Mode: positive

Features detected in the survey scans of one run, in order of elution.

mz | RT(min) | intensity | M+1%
197.115 | 4.08 | 6.1e0 | -
112.020 | 4.09 | 8.3e0 | -
169.985 | 4.09 | 7.1e0 | -
128.952 | 4.10 | 3.5e1 | -
613.175 | 4.10 | 2.8e1 | -
338.075 | 4.10 | 2.2e1 | -
843.115 | 4.10 | 1.2e1 | -
581.146 | 4.12 | 2.5e1 | -
141.959 | 4.13 | 3.0e1 | -
1131.303 | 4.15 | 4.7e1 | -
957.142 | 4.15 | 2.0e1 | -
330.552 | 4.16 | 4.7e1 | 36
610.261 | 4.16 | 3.9e1 | -
956.126 | 4.16 | 2.6e1 | -
659.099 | 4.16 | 2.2e1 | -
549.147 | 4.16 | 1.7e1 | -
618.568 | 4.16 | 1.6e1 | -
612.249 | 4.17 | 1.1e1 | -
621.085 | 4.17 | 1.0e1 | -
145.936 | 4.18 | 1.1e1 | -
667.096 | 4.19 | 1.5e1 | -
933.140 | 4.19 | 1.4e1 | -
207.104 | 4.19 | 1.0e1 | -
313.100 | 4.19 | 9.1e0 | -
100.509 | 4.20 | 1.3e1 | -
593.145 | 4.22 | 2.6e1 | -
172.002 | 4.24 | 1.4e1 | -
355.066 | 4.24 | 1.4e1 | -
114.972 | 4.24 | 1.4e1 | -
452.227 | 4.24 | 8.1e0 | -
102.088 | 4.24 | 4.1e0 | -
110.017 | 4.25 | 1.7e1 | -
1837.389 | 4.28 | 4.6e1 | -
1783.476 | 4.28 | 3.8e1 | -
633.117 | 4.28 | 3.2e1 | -
341.141 | 4.28 | 1.9e1 | -
737.128 | 4.28 | 1.0e1 | -
739.093 | 4.28 | 9.1e0 | -
529.044 | 4.29 | 4.4e1 | -
1214.287 | 4.29 | 1.4e1 | -
